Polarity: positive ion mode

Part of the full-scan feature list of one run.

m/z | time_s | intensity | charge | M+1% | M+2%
186.961 | 415 | 5.1e1 | - | - | -
110.020 | 415 | 3.0e1 | - | - | -
182.967 | 415 | 1.9e1 | - | - | -
102.016 | 417 | 1.7e1 | - | - | -
356.094 | 418 | 2.2e1 | - | - | -
285.177 | 418 | 5.4e1 | - | - | -
600.317 | 420 | 4.6e1 | - | - | -
186.965 | 420 | 5.0e1 | - | - | -
171.996 | 420 | 2.3e1 | - | - | -
869.269 | 420 | 2.1e1 | - | - | -
809.239 | 420 | 1.6e1 | - | - | -
557.168 | 421 | 5.7e1 | - | - | -
158.007 | 421 | 2.8e1 | - | - | -
821.231 | 421 | 2.1e1 | - | - | -
631.153 | 421 | 3.1e1 | - | - | -
169.981 | 421 | 2.1e1 | - | - | -
139.988 | 421 | 1.9e1 | - | - | -
111.988 | 422 | 2.6e1 | - | - | -
430.008 | 424 | 3.5e1 | - | - | -
169.986 | 424 | 2.2e1 | - | - | -
186.962 | 425 | 5.0e1 | - | - | -
330.076 | 425 | 3.9e1 | - | - | -
601.329 | 425 | 3.5e1 | - | - | -
426.034 | 425 | 2.4e1 | - | - | -
141.965 | 425 | 4.8e1 | - | - | -
100.510 | 425 | 1.8e1 | - | - | -
158.008 | 427 | 2.2e1 | - | - | -
301.075 | 428 | 5.8e1 | - | - | -
307.091 | 429 | 7.1e1 | - | - | -
621.440 | 429 | 6.6e1 | 1 | 46 | -
277.216 | 429 | 4.3e1 | - | - | -
135.117 | 429 | 3.6e1 | - | - | -
374.295 | 429 | 3.5e1 | - | - | -
107.089 | 429 | 1.9e1 | - | - | -
360.282 | 430 | 7.2e1 | - | - | -
235.174 | 430 | 7.0e1 | - | - | -
1091.517 | 430 | 5.7e1 | - | - | -
267.074 | 430 | 5.5e1 | - | - | -
387.157 | 430 | 5.3e1 | - | - | -
133.105 | 430 | 5.0e1 | - | - | -
692.358 | 430 | 4.9e1 | 1 | 59 | -
717.376 | 430 | 3.6e1 | - | - | -
167.146 | 430 | 2.7e1 | - | - | -
764.293 | 430 | 1.9e1 | - | - | -
135.122 | 430 | 3.4e1 | - | - | -
360.276 | 431 | 6.0e1 | - | - | -
557.169 | 432 | 6.6e1 | 1 | 48 | -
169.979 | 432 | 2.0e1 | - | - | -
154.999 | 432 | 1.6e1 | - | - | -
297.221 | 433 | 4.3e1 | - | - | -
498.148 | 433 | 3.6e1 | - | - | -
315.238 | 433 | 2.9e1 | 1 | 21 | -
158.004 | 433 | 1.7e1 | - | - | -
297.229 | 433 | 3.5e1 | - | - | -
661.284 | 434 | 3.6e1 | - | - | -
169.985 | 434 | 2.3e1 | - | - | -
128.953 | 435 | 6.2e1 | - | - | -
141.966 | 435 | 5.0e1 | - | - | -
115.970 | 435 | 2.0e1 | - | - | -
659.146 | 436 | 2.7e1 | - | - | -
110.021 | 436 | 2.6e1 | - | - | -
331.088 | 437 | 3.7e1 | - | - | -
112.018 | 438 | 3.8e1 | - | - | -
158.010 | 438 | 2.3e1 | - | - | -
154.994 | 439 | 2.8e1 | - | - | -
112.020 | 441 | 3.2e1 | - | - | -
154.998 | 441 | 2.7e1 | - | - | -
141.963 | 443 | 4.6e1 | - | - | -
226.184 | 443 | 3.5e1 | - | - | -
184.994 | 443 | 1.6e1 | - | - | -
113.967 | 444 | 7.2e1 | - | - | -
182.974 | 444 | 2.8e1 | - | - | -
158.008 | 444 | 2.6e1 | - | - | -
100.513 | 445 | 1.6e1 | - | - | -
111.985 | 446 | 3.8e1 | - | - | -
110.020 | 448 | 2.9e1 | - | - | -
169.982 | 448 | 2.3e1 | - | - | -
172.000 | 448 | 2.1e1 | - | - | -
158.008 | 449 | 1.8e1 | - | - | -
115.969 | 450 | 1.9e1 | - | - | -
100.510 | 451 | 2.0e1 | - | - | -
555.156 | 451 | 1.8e1 | - | - | -
285.067 | 451 | 3.6e1 | - | - | -
511.211 | 451 | 2.4e1 | - | - | -
324.087 | 452 | 3.0e1 | - | - | -
169.982 | 452 | 1.8e1 | - | - | -
139.990 | 452 | 1.8e1 | - | - | -
525.144 | 454 | 3.0e1 | - | - | -
557.174 | 454 | 2.4e1 | - | - | -
426.175 | 455 | 6.8e1 | - | - | -
362.300 | 455 | 6.0e1 | - | - | -
125.099 | 455 | 2.1e1 | - | - | -
1097.564 | 456 | 7.2e1 | 1 | 99 | -
369.209 | 456 | 7.1e1 | - | - | -
135.120 | 456 | 6.3e1 | - | - | -
133.103 | 456 | 6.2e1 | - | - | -
1045.647 | 456 | 5.9e1 | - | - | -
171.107 | 456 | 4.9e1 | - | - | -
1100.573 | 456 | 4.8e1 | - | - | -
151.116 | 456 | 4.7e1 | - | - | -
